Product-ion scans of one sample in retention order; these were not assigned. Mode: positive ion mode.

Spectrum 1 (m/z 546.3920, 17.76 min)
- 184.0725 999
- 59.0597 600
- 57.0689 368
- 95.0847 242
- 77.0377 232
- 81.0692 211
- 71.0849 208
- 55.0533 201
- 371.1003 177
- 69.0692 176
- 83.0850 176
- 59.0483 172
- 355.0690 172
- 109.1004 150
- 45.0326 142
- 97.1006 134
- 67.0533 130
- 178.0770 126
- 429.0870 117
- 89.0589 115
- 58.0645 109
- 91.0537 108
- 85.1004 100
- 445.1183 98
- 80.9469 88
- 117.0901 82
- 93.0689 81
- 123.1159 81

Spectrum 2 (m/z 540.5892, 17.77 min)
- 184.0726 999
- 59.0596 598
- 57.0688 415
- 77.0377 284
- 95.0847 264
- 81.0691 223
- 55.0533 219
- 355.0689 201
- 71.0849 194
- 371.0999 190
- 83.0849 190
- 59.0483 183
- 69.0691 170
- 45.0325 163
- 109.1002 162
- 178.0771 145
- 97.1005 144
- 67.0533 138
- 89.0589 137
- 91.0537 121
- 429.0871 115
- 58.0645 108
- 445.1187 108
- 85.1002 105
- 80.9468 105
- 311.2935 91
- 152.0611 89
- 123.1159 86

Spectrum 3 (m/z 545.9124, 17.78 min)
- 59.0597 999
- 57.0689 363
- 184.0724 276
- 121.0503 268
- 179.0846 218
- 94.0647 206
- 77.0379 199
- 71.0849 190
- 223.0746 164
- 58.0647 163
- 167.0846 159
- 178.0772 156
- 95.0846 143
- 195.0811 140
- 97.1007 138
- 371.1002 131
- 81.0692 130
- 284.3302 128
- 89.0588 126
- 83.0849 121
- 94.0390 119
- 283.2616 115
- 109.1004 114
- 119.0595 108
- 311.2934 107
- 439.3766 102
- 256.2626 100
- 46.0274 99

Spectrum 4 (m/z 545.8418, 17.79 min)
- 59.0597 999
- 57.0689 300
- 121.0502 230
- 184.0723 220
- 77.0378 212
- 179.0847 207
- 71.0849 199
- 94.0646 189
- 95.0847 180
- 167.0846 176
- 178.0771 155
- 83.0849 151
- 195.0818 150
- 58.0644 143
- 223.0744 140
- 81.0693 137
- 97.1007 124
- 283.2620 124
- 371.0998 123
- 109.1001 118
- 284.3302 109
- 46.0275 105
- 439.3758 104
- 133.0848 103
- 89.0587 102
- 311.2927 100
- 85.1002 100
- 94.0389 100

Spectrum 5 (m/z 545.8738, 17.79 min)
- 184.0726 999
- 59.0596 616
- 57.0690 379
- 77.0378 268
- 95.0847 257
- 55.0533 223
- 371.1003 211
- 71.0850 204
- 81.0692 199
- 355.0689 185
- 69.0691 179
- 59.0482 179
- 83.0849 178
- 45.0325 174
- 109.1003 165
- 97.1007 150
- 67.0533 149
- 178.0770 136
- 89.0588 129
- 429.0873 123
- 58.0647 109
- 80.9469 109
- 91.0537 107
- 85.1005 105
- 445.1190 105
- 311.2935 88
- 79.0533 87
- 283.2617 84

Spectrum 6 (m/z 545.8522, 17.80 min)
- 59.0597 999
- 57.0688 353
- 121.0501 285
- 184.0724 240
- 179.0847 238
- 77.0378 227
- 94.0647 209
- 71.0849 200
- 167.0847 177
- 95.0848 171
- 223.0741 159
- 178.0768 154
- 81.0689 136
- 195.0822 136
- 83.0849 125
- 283.2614 125
- 311.2936 121
- 58.0647 120
- 109.1003 118
- 89.0588 114
- 371.0999 112
- 133.0848 112
- 46.0275 110
- 284.3300 108
- 97.1007 108
- 94.0392 107
- 80.9468 107
- 256.2625 107

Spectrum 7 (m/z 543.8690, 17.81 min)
- 184.0726 999
- 59.0596 573
- 57.0689 360
- 95.0847 257
- 77.0379 244
- 81.0692 210
- 55.0533 206
- 371.0999 203
- 71.0849 202
- 83.0850 178
- 69.0692 174
- 355.0689 172
- 59.0483 171
- 109.1004 163
- 45.0325 153
- 178.0769 153
- 89.0589 145
- 67.0533 141
- 97.1007 134
- 91.0537 132
- 58.0648 120
- 429.0870 112
- 80.9470 102
- 283.2620 99
- 445.1184 98
- 85.1004 97
- 123.1160 88
- 121.1005 82

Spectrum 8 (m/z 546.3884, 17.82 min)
- 59.0596 999
- 57.0689 335
- 121.0500 290
- 184.0725 280
- 77.0378 234
- 94.0647 221
- 179.0844 214
- 71.0849 198
- 167.0848 193
- 223.0743 171
- 95.0847 168
- 81.0692 158
- 195.0814 145
- 58.0645 142
- 89.0589 141
- 178.0768 141
- 97.1007 132
- 83.0849 128
- 109.1004 126
- 284.3305 124
- 283.2621 124
- 311.2932 123
- 119.0595 117
- 94.0390 116
- 256.2625 114
- 439.3759 109
- 111.1163 106
- 371.0996 106

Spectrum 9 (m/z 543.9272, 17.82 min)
- 184.0726 999
- 59.0596 642
- 57.0688 365
- 77.0377 269
- 95.0847 250
- 371.0998 224
- 55.0533 223
- 81.0691 199
- 355.0691 195
- 71.0849 192
- 83.0850 182
- 69.0691 179
- 59.0482 175
- 45.0325 171
- 109.1003 170
- 89.0589 150
- 178.0769 147
- 67.0533 141
- 97.1006 128
- 429.0872 126
- 445.1185 116
- 58.0647 112
- 80.9469 109
- 91.0536 100
- 123.1158 96
- 85.1003 95
- 311.2934 94
- 283.2620 89

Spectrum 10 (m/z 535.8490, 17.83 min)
- 184.0726 999
- 59.0596 614
- 57.0688 380
- 77.0377 253
- 95.0846 252
- 81.0692 230
- 371.1000 220
- 55.0533 207
- 71.0849 205
- 355.0688 192
- 83.0849 167
- 69.0692 164
- 59.0482 162
- 45.0325 161
- 178.0769 154
- 67.0533 147
- 109.1004 145
- 97.1006 139
- 429.0869 123
- 58.0644 114
- 445.1183 113
- 89.0588 108
- 91.0536 107
- 80.9469 99
- 283.2618 96
- 123.1158 92
- 85.1005 86
- 79.0533 81

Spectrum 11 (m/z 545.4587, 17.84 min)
- 59.0597 999
- 57.0689 340
- 121.0501 274
- 77.0378 223
- 71.0849 221
- 184.0725 212
- 179.0847 207
- 95.0846 183
- 94.0646 182
- 167.0844 182
- 178.0770 178
- 223.0738 166
- 97.1008 143
- 58.0646 142
- 371.0998 140
- 83.0849 135
- 195.0820 133
- 311.2935 130
- 94.0391 130
- 81.0692 120
- 284.3300 118
- 283.2619 112
- 119.0594 109
- 109.1005 107
- 89.0589 107
- 256.2625 106
- 80.9468 101
- 46.0274 101

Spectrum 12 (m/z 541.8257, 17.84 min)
- 184.0725 999
- 59.0597 628
- 57.0689 384
- 77.0377 268
- 95.0846 264
- 71.0849 225
- 55.0533 225
- 81.0692 216
- 371.1004 212
- 69.0692 192
- 355.0687 182
- 83.0849 174
- 59.0481 170
- 45.0325 162
- 109.1003 157
- 67.0533 151
- 97.1008 148
- 178.0769 140
- 89.0589 127
- 58.0645 120
- 429.0873 120
- 445.1184 106
- 91.0536 104
- 80.9470 102
- 123.1159 97
- 85.1002 93
- 283.2621 85
- 93.0689 83

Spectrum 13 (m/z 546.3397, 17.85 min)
- 59.0597 999
- 57.0689 349
- 121.0503 259
- 184.0725 242
- 77.0378 228
- 179.0845 223
- 71.0849 180
- 223.0737 175
- 167.0845 171
- 94.0646 159
- 195.0815 152
- 95.0845 149
- 178.0771 149
- 81.0694 132
- 371.1000 129
- 58.0645 122
- 83.0849 122
- 109.1003 122
- 97.1006 120
- 283.2616 118
- 311.2931 117
- 119.0595 116
- 94.0389 115
- 46.0275 112
- 89.0589 108
- 284.3302 105
- 256.2624 104
- 149.0222 104

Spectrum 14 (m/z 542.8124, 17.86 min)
- 184.0726 999
- 59.0596 638
- 57.0689 401
- 77.0377 274
- 95.0847 255
- 81.0692 229
- 371.1001 228
- 55.0533 224
- 71.0850 223
- 355.0687 195
- 83.0850 192
- 59.0482 181
- 69.0692 180
- 45.0326 172
- 109.1003 157
- 67.0534 153
- 178.0767 149
- 97.1006 145
- 429.0874 122
- 58.0646 120
- 445.1180 118
- 89.0589 113
- 91.0537 112
- 80.9469 106
- 85.1004 100
- 283.2617 98
- 311.2932 95
- 123.1159 88

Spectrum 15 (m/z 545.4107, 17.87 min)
- 184.0726 999
- 59.0596 624
- 57.0689 399
- 77.0377 292
- 371.1000 258
- 95.0847 254
- 55.0533 226
- 71.0849 222
- 81.0691 221
- 83.0849 206
- 355.0689 203
- 59.0483 178
- 69.0692 170
- 97.1007 169
- 45.0325 165
- 109.1002 162
- 178.0768 162
- 67.0533 151
- 89.0590 137
- 91.0536 122
- 429.0870 112
- 58.0646 111
- 445.1185 108
- 80.9471 104
- 123.1158 101
- 85.1004 97
- 283.2621 96
- 121.1006 91

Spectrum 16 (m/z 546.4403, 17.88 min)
- 59.0597 999
- 57.0689 405
- 121.0500 309
- 179.0846 254
- 184.0725 253
- 71.0849 248
- 77.0377 227
- 167.0848 215
- 94.0645 211
- 223.0742 181
- 178.0769 174
- 195.0822 160
- 95.0846 160
- 83.0850 156
- 97.1006 154
- 58.0646 149
- 81.0691 143
- 94.0392 141
- 283.2617 132
- 89.0587 129
- 256.2629 127
- 133.0853 126
- 284.3300 123
- 311.2931 122
- 371.0998 118
- 85.1003 118
- 119.0593 109
- 109.1004 102

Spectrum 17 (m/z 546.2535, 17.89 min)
- 59.0597 999
- 57.0689 367
- 184.0723 297
- 121.0502 293
- 179.0847 259
- 77.0376 227
- 94.0647 206
- 167.0845 198
- 71.0849 176
- 178.0770 175
- 223.0742 169
- 371.1000 159
- 195.0813 152
- 81.0693 144
- 95.0848 139
- 97.1007 137
- 89.0588 137
- 256.2625 133
- 94.0390 132
- 283.2622 131
- 284.3301 131
- 311.2933 127
- 58.0646 126
- 83.0848 118
- 46.0274 114
- 119.0593 113
- 109.1003 109
- 133.0851 107

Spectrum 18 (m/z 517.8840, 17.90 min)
- 184.0726 999
- 59.0597 671
- 57.0690 362
- 77.0378 310
- 371.1003 272
- 95.0847 231
- 81.0693 230
- 55.0533 225
- 83.0850 216
- 355.0690 211
- 71.0849 205
- 69.0692 191
- 59.0482 184
- 109.1003 168
- 45.0325 166
- 67.0533 163
- 178.0771 144
- 97.1006 144
- 89.0589 132
- 429.0874 130
- 445.1191 123
- 58.0646 119
- 80.9470 112
- 91.0537 110
- 85.1005 104
- 311.2933 96
- 283.2621 96
- 123.1159 87

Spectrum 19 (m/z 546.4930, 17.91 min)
- 59.0597 999
- 57.0690 340
- 121.0501 294
- 184.0723 259
- 179.0848 205
- 71.0849 202
- 77.0376 201
- 94.0646 184
- 167.0846 171
- 95.0846 168
- 195.0817 158
- 371.1002 149
- 223.0744 143
- 178.0769 142
- 94.0391 141
- 83.0850 138
- 311.2932 138
- 58.0644 135
- 284.3301 128
- 283.2621 117
- 97.1007 117
- 80.9469 112
- 109.1004 111
- 149.0223 109
- 81.0690 103
- 89.0589 102
- 256.2622 102
- 111.1163 101

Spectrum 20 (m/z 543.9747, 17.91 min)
- 184.0726 999
- 59.0596 570
- 57.0689 362
- 77.0378 273
- 95.0847 260
- 371.1002 254
- 55.0533 218
- 71.0849 213
- 355.0686 206
- 81.0692 204
- 69.0691 179
- 83.0849 177
- 59.0482 158
- 45.0325 148
- 178.0770 146
- 67.0533 145
- 109.1004 141
- 89.0588 136
- 97.1006 135
- 445.1186 133
- 429.0872 129
- 58.0646 121
- 91.0537 104
- 80.9470 98
- 311.2936 96
- 85.1005 93
- 372.1006 91
- 283.2621 87

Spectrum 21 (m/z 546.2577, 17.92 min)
- 59.0597 999
- 57.0689 374
- 121.0500 327
- 184.0723 240
- 77.0378 218
- 71.0848 200
- 179.0847 199
- 167.0845 197
- 94.0646 193
- 178.0769 177
- 83.0850 167
- 223.0747 167
- 95.0846 163
- 58.0646 149
- 371.0997 144
- 97.1006 143
- 195.0822 139
- 81.0691 139
- 311.2930 129
- 283.2617 119
- 94.0389 117
- 89.0587 117
- 256.2628 116
- 284.3300 116
- 109.0999 112
- 45.0326 107
- 133.0847 105
- 119.0594 104

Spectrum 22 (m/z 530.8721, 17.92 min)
- 184.0726 999
- 59.0597 659
- 57.0688 394
- 77.0377 296
- 95.0846 265
- 371.1002 258
- 81.0692 230
- 355.0689 222
- 55.0533 217
- 71.0849 208
- 83.0849 194
- 69.0692 184
- 45.0325 178
- 59.0482 176
- 109.1003 163
- 178.0770 160
- 97.1007 144
- 67.0533 142
- 429.0870 138
- 89.0588 137
- 445.1188 127
- 58.0646 116
- 80.9468 115
- 91.0536 109
- 85.1003 107
- 311.2934 103
- 123.1159 94
- 283.2618 93

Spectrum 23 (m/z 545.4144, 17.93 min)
- 59.0596 999
- 57.0688 391
- 121.0500 273
- 184.0723 255
- 77.0377 246
- 94.0645 228
- 179.0845 225
- 71.0848 205
- 167.0846 194
- 223.0738 186
- 95.0846 181
- 371.1000 171
- 178.0770 158
- 195.0821 155
- 81.0690 146
- 83.0850 145
- 256.2628 140
- 58.0645 139
- 89.0588 138
- 284.3303 134
- 94.0391 130
- 311.2933 129
- 97.1003 129
- 133.0849 122
- 46.0275 120
- 283.2621 120
- 119.0595 118
- 149.0222 114

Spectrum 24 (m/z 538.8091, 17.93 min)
- 184.0726 999
- 59.0597 656
- 57.0689 378
- 77.0377 305
- 95.0846 277
- 371.1003 252
- 55.0533 242
- 81.0692 232
- 355.0691 214
- 71.0849 207
- 83.0850 205
- 45.0326 194
- 59.0483 192
- 69.0692 189
- 67.0533 169
- 178.0769 163
- 109.1006 162
- 97.1007 149
- 89.0589 140
- 429.0878 133
- 91.0537 130
- 445.1187 122
- 58.0645 119
- 80.9468 112
- 283.2623 98
- 85.1004 96
- 311.2934 96
- 152.0613 92

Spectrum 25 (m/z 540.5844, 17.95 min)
- 184.0727 999
- 59.0597 665
- 57.0689 410
- 77.0378 300
- 371.1005 279
- 95.0847 259
- 55.0533 249
- 81.0694 245
- 83.0850 219
- 71.0850 211
- 355.0691 210
- 69.0692 191
- 59.0484 183
- 45.0326 168
- 178.0770 154
- 97.1007 146
- 109.1004 142
- 89.0589 138
- 445.1185 137
- 67.0533 133
- 429.0876 127
- 58.0644 117
- 91.0537 114
- 80.9469 106
- 311.2937 101
- 283.2621 99
- 85.1005 97
- 123.1161 97

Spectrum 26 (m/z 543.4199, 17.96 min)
- 184.0727 999
- 59.0597 670
- 57.0689 391
- 77.0378 316
- 371.1004 269
- 95.0847 264
- 55.0534 241
- 355.0693 228
- 81.0691 223
- 71.0849 219
- 59.0484 204
- 45.0325 201
- 83.0850 190
- 69.0692 177
- 178.0771 165
- 89.0589 147
- 67.0534 139
- 445.1185 138
- 97.1006 137
- 91.0536 136
- 109.1005 135
- 429.0878 131
- 80.9469 128
- 58.0647 121
- 283.2621 104
- 85.1005 91
- 94.0646 90
- 372.1008 89

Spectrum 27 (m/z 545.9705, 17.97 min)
- 59.0597 999
- 57.0689 378
- 121.0502 304
- 71.0850 231
- 184.0723 224
- 179.0848 223
- 77.0378 212
- 94.0647 192
- 167.0845 182
- 95.0847 175
- 223.0741 172
- 371.0995 164
- 195.0818 149
- 178.0770 144
- 256.2629 137
- 83.0849 137
- 81.0690 130
- 58.0645 124
- 97.1006 121
- 284.3299 118
- 119.0594 117
- 94.0392 112
- 89.0588 112
- 109.1003 109
- 46.0274 100
- 311.2933 99
- 283.2621 98
- 366.3716 98

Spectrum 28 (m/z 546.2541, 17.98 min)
- 59.0597 999
- 57.0689 354
- 121.0502 309
- 179.0846 242
- 94.0646 232
- 184.0725 228
- 167.0846 217
- 71.0850 206
- 77.0377 204
- 223.0746 156
- 95.0848 152
- 178.0769 150
- 58.0645 147
- 256.2627 140
- 371.0998 140
- 119.0596 135
- 94.0390 135
- 83.0850 133
- 284.3304 133
- 195.0808 132
- 81.0694 128
- 109.1007 119
- 97.1006 108
- 89.0589 106
- 46.0275 103
- 80.9469 101
- 133.0852 98
- 85.1005 98

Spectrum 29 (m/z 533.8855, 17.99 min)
- 184.0728 999
- 59.0597 660
- 57.0689 399
- 77.0378 290
- 371.1004 286
- 95.0848 279
- 55.0533 252
- 81.0693 237
- 355.0693 214
- 69.0692 212
- 83.0850 206
- 45.0325 195
- 71.0850 194
- 178.0770 171
- 59.0483 167
- 109.1004 161
- 89.0590 143
- 67.0533 136
- 58.0646 133
- 445.1189 130
- 91.0538 125
- 97.1006 125
- 429.0876 123
- 80.9470 109
- 372.1007 105
- 85.1005 104
- 283.2621 102
- 123.1159 99

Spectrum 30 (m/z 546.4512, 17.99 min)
- 59.0597 999
- 57.0689 337
- 121.0503 286
- 179.0848 230
- 184.0726 230
- 77.0379 213
- 71.0849 197
- 94.0645 188
- 95.0847 171
- 178.0766 168
- 223.0742 165
- 371.1007 159
- 167.0847 153
- 256.2625 148
- 81.0692 139
- 195.0818 136
- 284.3309 135
- 97.1007 132
- 58.0645 132
- 83.0849 131
- 119.0593 124
- 366.3726 119
- 94.0391 119
- 89.0589 118
- 46.0274 107
- 109.1003 106
- 283.2619 102
- 212.1172 102

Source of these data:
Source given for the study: Water
Method: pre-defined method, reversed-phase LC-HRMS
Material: river water passive sampler extract
Repository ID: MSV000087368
